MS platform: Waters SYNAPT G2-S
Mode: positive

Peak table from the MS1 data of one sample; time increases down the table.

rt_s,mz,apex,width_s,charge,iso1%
964,369.351,1.1e3,32,-,-
964,486.508,9.1e2,22,-,-
964,418.033,8.9e2,83,-,-
964,814.646,8.3e2,32,-,-
964,737.635,7.5e2,83,-,-
964,280.190,7.5e2,58,-,-
964,591.536,6.4e2,42,-,-
964,210.991,4.8e2,37,-,-
969,839.781,2.2e3,22,1,34
969,223.063,2.1e3,83,-,-
969,668.616,1.6e3,54,1,55
969,579.530,1.5e3,53,1,57
969,833.672,1.3e3,54,-,-
969,829.715,1.2e3,24,-,-
969,843.734,9.8e2,17,1,58
969,605.551,8.8e2,41,-,-
969,132.102,6.9e2,34,-,-
969,745.648,5.6e2,37,-,-
969,795.712,5.1e2,25,-,-
969,816.673,4.6e2,42,-,-
972,844.695,1.4e3,20,-,-
972,308.024,8.6e2,178,-,-
972,120.983,7.7e2,73,-,-
972,224.164,6.7e2,193,-,-
977,522.596,1.9e3,82,-,-
977,786.598,1.2e3,112,-,-
977,836.780,8.7e2,24,-,-
977,813.633,8.7e2,107,-,-
977,801.617,7.0e2,46,-,-
977,238.179,6.2e2,74,-,-
977,578.126,5.2e2,65,-,-
977,325.212,4.9e2,34,-,-
977,109.102,4.8e2,20,-,-
977,723.625,4.6e2,34,-,-
981,696.646,1.3e3,62,1,45
981,226.143,7.4e2,273,-,-
981,429.241,5.8e2,44,-,-
981,838.612,5.4e2,46,-,-
981,717.516,5.4e2,112,-,-
981,147.066,4.6e2,42,-,-
981,437.311,4.5e2,20,-,-
981,696.436,3.7e2,29,-,-
984,614.175,1.9e3,61,1,38
984,409.281,1.2e3,71,-,-
984,519.137,1.2e3,259,-,-
984,763.200,9.4e2,58,-,-
984,577.125,8.4e2,95,-,-
984,512.413,7.9e2,178,-,-
984,774.588,7.4e2,86,-,-
984,764.664,5.7e2,41,-,-
984,457.270,5.2e2,37,-,-
984,745.538,4.2e2,29,-,-
989,551.630,4.6e3,102,1,20
989,256.263,7.0e2,222,-,-
989,842.654,6.8e2,41,-,-
989,813.608,6.7e2,25,-,-
989,182.173,6.1e2,119,-,-
989,313.321,4.9e2,49,-,-
989,780.713,4.3e2,22,-,-
989,226.218,3.8e2,37,-,-
992,505.109,1.0e3,32,-,-
992,690.195,7.9e2,32,-,-
992,839.638,7.6e2,82,-,-
992,764.542,6.8e2,34,-,-
992,322.209,5.9e2,29,-,-
992,223.081,5.4e2,49,-,-
992,601.521,5.4e2,25,-,-
992,194.118,5.3e2,127,-,-
992,663.626,5.1e2,71,-,-
992,495.438,5.0e2,34,-,-
997,577.512,8.7e2,20,-,-
997,794.711,8.4e2,25,-,-
997,102.092,8.3e2,210,-,-
997,600.466,8.1e2,210,-,-
997,759.558,7.8e2,37,-,-
997,665.460,7.0e2,164,-,-
997,224.062,6.5e2,78,-,-
997,195.112,5.4e2,29,-,-
997,451.361,4.5e2,24,-,-
1001,417.034,1.7e3,148,-,-
1001,803.658,9.3e2,112,-,-
1001,539.163,8.9e2,107,-,-
1001,175.133,7.3e2,263,-,-
1001,705.134,6.2e2,49,-,-
1001,284.293,4.7e2,54,-,-
1001,167.118,4.2e2,46,-,-
1001,728.588,3.8e2,24,-,-
1006,723.515,1.5e3,32,-,-
1006,552.635,1.0e3,70,-,-
1006,193.146,7.3e2,215,-,-
1006,509.453,6.0e2,74,-,-
1006,270.315,4.8e2,46,-,-
1009,441.319,8.6e2,78,-,-
1009,365.278,5.4e2,78,-,-
1009,840.622,5.3e2,54,-,-
1009,324.202,4.9e2,41,-,-
1013,764.529,1.2e3,37,1,47
1013,814.625,9.3e2,25,-,-
1013,842.677,8.8e2,65,-,-
1013,822.758,8.2e2,32,-,-
1013,328.210,7.5e2,74,-,-
1013,779.152,6.5e2,44,-,-
1013,465.344,6.4e2,139,-,-
1013,207.150,6.4e2,46,-,-
1013,251.176,6.0e2,29,-,-
1013,388.255,5.9e2,29,-,-
1013,290.015,4.1e2,32,-,-
1018,688.198,5.4e3,239,1,36
1018,415.250,1.1e3,32,-,-
1018,820.742,1.1e3,37,-,-
1018,279.208,5.4e2,29,-,-
1018,811.591,5.3e2,120,-,-
1018,292.191,5.3e2,62,-,-
1018,354.281,5.2e2,50,-,-
1018,790.626,4.7e2,24,-,-
1018,601.515,4.7e2,41,-,-
1021,815.636,1.7e3,46,-,-
1021,283.172,8.7e2,41,-,-
1021,745.549,7.2e2,169,-,-
1021,437.317,5.7e2,29,-,-
1021,166.107,4.7e2,37,-,-
1026,817.656,1.7e3,62,-,-
1026,764.213,1.1e3,180,-,-
1026,195.123,8.7e2,247,-,-
1026,556.439,8.1e2,103,-,-
1026,341.353,7.1e2,58,-,-
1026,359.065,4.2e2,46,-,-
1026,835.756,4.2e2,29,-,-
1030,125.071,1.6e3,223,-,-
1030,177.112,1.4e3,124,-,-
1030,843.687,1.4e3,37,-,-
1030,309.189,9.1e2,119,-,-
1030,495.265,8.5e2,256,-,-
1030,181.133,7.7e2,239,-,-
1030,252.195,6.3e2,46,-,-
1030,292.187,5.1e2,29,-,-
1030,740.464,4.7e2,36,-,-
1030,223.145,3.2e2,29,-,-
1035,613.180,4.5e3,254,-,-
1035,644.491,8.3e2,95,-,-
1035,829.675,7.5e2,29,-,-
1035,299.162,7.0e2,54,-,-
1035,221.139,6.6e2,41,-,-
1035,427.388,6.4e2,103,-,-
1035,411.373,5.7e2,86,-,-
1035,696.436,5.5e2,58,-,-
1038,822.747,1.1e3,32,-,-
1038,227.201,1.0e3,86,-,-
1038,764.536,9.6e2,74,-,-
1038,261.196,9.3e2,152,-,-
1038,239.147,8.7e2,95,-,-
1038,407.336,7.5e2,188,-,-
1038,325.329,7.1e2,95,-,-
1038,608.379,6.5e2,86,-,-
1038,604.539,6.5e2,25,-,-
1038,445.263,5.5e2,42,-,-
1038,290.172,5.1e2,41,-,-
1038,760.585,5.0e2,44,-,-
1038,540.162,4.5e2,83,-,-
1038,763.553,4.4e2,41,-,-
1038,828.658,4.2e2,37,-,-
1038,651.142,4.1e2,32,-,-
1038,413.263,3.5e2,32,-,-
1042,459.476,1.2e3,29,-,-
1042,186.185,9.0e2,205,-,-
1042,409.274,7.2e2,36,-,-
1042,831.667,6.7e2,78,-,-
1042,388.251,6.2e2,49,-,-
1042,540.446,5.8e2,54,-,-
1042,153.091,5.8e2,198,-,-
1042,269.266,5.7e2,58,-,-
1042,111.092,5.5e2,24,-,-
1042,154.123,5.0e2,24,-,-
1042,324.231,4.4e2,70,-,-
1047,308.185,3.4e3,267,-,-
1047,792.668,7.8e2,227,-,-
1047,226.146,7.7e2,41,-,-
1047,815.627,5.4e2,37,-,-
1047,401.237,5.3e2,103,-,-
1047,752.639,4.7e2,41,-,-
1050,505.101,1.4e3,115,-,-
1050,415.254,1.4e3,98,-,-
1050,234.185,9.5e2,115,-,-
1050,327.078,8.4e2,259,-,-
1050,281.187,7.2e2,136,-,-
1050,437.312,6.5e2,66,-,-
1050,788.612,6.5e2,32,-,-
1050,775.600,4.7e2,34,-,-
1050,835.745,4.3e2,25,-,-
1050,324.199,4.3e2,37,-,-
1050,477.306,4.0e2,36,-,-
1055,815.650,1.5e3,73,-,-
1055,750.520,1.3e3,115,1,52
1055,237.160,1.1e3,288,-,-
1055,371.326,9.5e2,176,-,-
1055,732.542,7.5e2,49,-,-
1055,158.154,7.3e2,235,-,-
1055,802.627,5.3e2,46,-,-
1055,436.358,5.2e2,46,-,-
1055,828.514,4.9e2,46,-,-
1055,226.218,3.7e2,41,-,-
1058,133.086,1.9e3,247,-,-
1058,402.356,1.3e3,132,-,-
1058,170.136,1.1e3,284,-,-
1058,710.202,1.1e3,119,-,-
1058,848.761,8.7e2,173,-,-
1058,223.067,8.5e2,37,-,-
1058,520.137,7.6e2,222,-,-
1058,354.285,6.3e2,107,-,-
1058,428.370,5.8e2,86,-,-
1058,418.032,4.6e2,37,-,-
1058,844.666,4.4e2,54,-,-
1058,503.304,3.9e2,46,-,-
1063,536.163,6.5e3,362,1,51
1063,459.280,9.1e2,124,-,-
1063,764.202,8.6e2,32,-,-
1063,374.341,8.4e2,98,-,-
1063,764.547,6.4e2,54,-,-
1063,236.201,6.4e2,70,-,-
1063,521.135,5.3e2,131,-,-
1063,267.206,5.3e2,124,-,-
1063,834.759,5.2e2,37,-,-
1063,793.703,4.7e2,49,-,-
1063,672.523,4.6e2,86,-,-
1067,206.118,1.6e3,218,-,-
1067,693.175,9.6e2,112,-,-
1067,343.291,8.5e2,58,-,-
1067,506.102,6.8e2,61,-,-
1067,690.204,6.2e2,62,-,-
1067,235.181,5.3e2,29,-,-
1067,248.059,5.2e2,41,-,-
1067,669.622,4.6e2,32,-,-
1067,502.374,4.3e2,41,-,-
1067,250.190,4.0e2,29,-,-
1070,822.743,8.6e2,46,-,-
1070,184.169,7.3e2,227,-,-
1070,539.168,7.3e2,36,-,-
1070,307.197,6.9e2,70,-,-
1070,723.522,6.6e2,20,-,-
1070,325.211,6.4e2,157,-,-
1070,776.571,6.3e2,34,-,-
1070,584.471,6.3e2,164,-,-
1070,236.165,6.1e2,152,-,-
1070,372.065,5.5e2,78,-,-
1070,195.112,5.3e2,25,-,-
1070,284.294,5.1e2,74,-,-
1070,295.208,4.2e2,49,-,-
1070,167.118,4.1e2,29,-,-
1075,415.248,1.2e3,29,-,-
1075,476.308,9.5e2,86,-,-
1075,790.635,5.5e2,71,-,-
1075,311.270,5.3e2,24,-,-
1075,752.632,5.0e2,37,-,-
1075,272.258,5.0e2,49,-,-
1079,689.189,1.4e3,119,-,-
1079,476.305,1.1e3,239,-,-
1079,234.184,9.8e2,78,-,-
1079,277.191,9.6e2,239,-,-
1079,238.180,7.4e2,205,-,-
1079,537.488,7.1e2,41,-,-
1079,652.410,6.7e2,86,-,-
1079,818.674,6.5e2,29,-,-
1079,789.610,6.2e2,34,-,-
1079,343.992,5.5e2,103,-,-
1079,170.118,5.4e2,54,-,-
1079,154.122,4.6e2,20,-,-
1079,832.671,4.6e2,20,-,-
1084,368.424,1.8e3,112,-,-
1084,427.389,9.4e2,115,-,-
1084,328.210,8.0e2,32,-,-
1084,228.102,7.9e2,263,-,-
1084,313.320,7.5e2,218,-,-
1084,810.747,7.0e2,115,-,-
1084,432.086,5.1e2,29,-,-
1084,340.393,4.1e2,25,-,-
1084,344.016,3.2e2,34,-,-
1087,212.164,8.1e2,279,-,-
1087,537.485,7.1e2,127,-,-
1087,262.179,6.8e2,41,-,-
1087,803.640,6.4e2,66,1,74
1087,279.206,6.3e2,58,-,-
1087,151.097,6.2e2,122,-,-
1087,103.076,5.8e2,239,-,-
1087,252.204,5.6e2,61,-,-
1087,207.148,5.5e2,61,-,-
1087,837.614,5.3e2,29,-,-
1087,223.146,4.5e2,29,-,-
1087,198.185,4.3e2,70,-,-
1087,772.584,3.1e2,41,-,-
1092,237.196,1.8e3,239,-,-
1092,283.262,1.2e3,222,-,-
1092,281.187,8.4e2,54,-,-
1092,732.542,6.7e2,98,-,-
1092,818.659,6.3e2,73,-,-
1092,614.483,6.2e2,103,-,-
1092,797.739,5.8e2,29,-,-
1092,527.156,5.5e2,115,-,-
1092,251.177,4.7e2,20,-,-
1092,526.429,4.6e2,34,-,-
1092,837.768,4.2e2,29,-,-
1092,841.644,3.7e2,34,-,-
1096,723.511,1.6e3,58,-,-
1096,231.251,1.2e3,152,-,-
1096,199.180,1.1e3,139,-,-
1096,152.107,1.0e3,271,-,-
1096,816.641,7.6e2,66,-,-
1096,846.705,7.5e2,58,-,-
1096,644.496,7.1e2,86,-,-
1096,782.146,6.3e2,78,-,-
1096,760.582,5.7e2,20,-,-
1096,282.206,5.7e2,128,-,-
1096,179.155,5.3e2,29,-,-
1096,255.233,5.1e2,16,-,-
1096,297.298,3.6e2,29,-,-
1099,242.284,1.3e3,288,-,-
1099,283.175,1.2e3,254,-,-
1099,608.386,1.1e3,176,-,-
1099,439.197,7.6e2,78,-,-
1099,268.978,7.3e2,132,-,-
1099,269.265,6.9e2,46,-,-
1099,441.321,6.8e2,185,-,-
1099,389.394,4.9e2,29,-,-
1104,371.226,2.1e3,202,-,-
1104,787.605,9.3e2,66,-,-
1104,178.123,8.0e2,279,-,-
1104,549.487,7.7e2,135,-,-
1104,388.254,5.8e2,78,-,-
1104,220.170,5.8e2,186,-,-
1104,315.180,5.6e2,58,-,-
1104,815.630,5.0e2,20,-,-
1104,570.457,5.0e2,147,-,-
1104,824.756,4.7e2,32,-,-
1104,193.170,4.5e2,49,-,-
1104,678.468,3.9e2,29,-,-
1104,230.152,3.4e2,37,-,-
1108,324.326,2.3e3,374,-,-
1108,214.253,2.0e3,246,-,-
1108,343.295,1.5e3,230,-,-
1108,409.280,1.2e3,37,-,-
1108,210.157,1.2e3,259,-,-
1108,607.389,9.0e2,157,-,-
1108,764.220,8.1e2,29,-,-
1108,468.388,7.6e2,227,-,-
1108,207.185,7.5e2,251,-,-
1108,375.214,7.3e2,46,-,-
1108,577.124,7.1e2,152,-,-
1108,223.065,6.7e2,25,-,-
1108,708.129,6.7e2,78,-,-
1108,705.183,6.4e2,86,-,-
1108,309.186,6.1e2,32,-,-
1108,180.101,5.3e2,29,-,-
1108,221.140,5.3e2,58,-,-
1108,151.123,4.7e2,36,-,-
1108,238.197,4.6e2,41,-,-
1108,411.371,4.3e2,58,-,-
1108,694.178,4.2e2,62,-,-
1113,845.685,1.3e3,54,-,-
1113,380.294,1.1e3,190,-,-
1113,781.161,6.5e2,42,-,-
1113,211.181,6.5e2,272,-,-
1113,753.236,6.2e2,176,-,-
1113,299.161,6.0e2,24,-,-
1113,774.597,6.0e2,29,-,-
1113,644.486,5.6e2,58,-,-
1113,829.673,5.1e2,70,-,-
1113,162.092,5.1e2,147,-,-
1113,418.034,4.9e2,46,-,-
1113,570.594,4.7e2,25,-,-
1113,313.366,4.1e2,41,-,-
1116,505.109,1.0e3,50,-,-
1116,417.039,8.1e2,41,-,-
1116,824.772,7.7e2,70,-,-
1116,652.403,7.6e2,95,-,-
1116,250.181,5.7e2,78,-,-
1116,740.461,5.5e2,102,-,-
1116,759.559,4.9e2,29,-,-
1116,457.303,3.2e2,37,-,-
1121,564.357,9.6e2,244,-,-
1121,750.513,8.2e2,66,-,-
1121,308.232,6.7e2,37,-,-
1121,523.600,6.4e2,181,-,-
1121,252.196,6.0e2,83,-,-
1121,733.545,4.6e2,29,-,-
1121,135.081,4.3e2,41,-,-
1121,285.290,4.2e2,29,-,-
1121,235.182,3.6e2,42,-,-
1124,327.201,2.2e3,186,-,-
1124,307.043,1.9e3,34,-,-
1124,668.611,1.0e3,70,-,-
1124,182.190,9.6e2,181,-,-
1124,701.410,9.0e2,49,-,-
1124,349.329,8.7e2,136,-,-
1124,439.202,8.3e2,102,-,-
1124,269.266,7.7e2,107,-,-
1124,224.175,6.7e2,25,-,-
1124,270.315,6.7e2,152,-,-
1124,318.279,6.4e2,58,-,-
1124,307.205,5.3e2,36,-,-
1124,118.066,5.1e2,74,-,-
1124,213.241,4.9e2,78,-,-
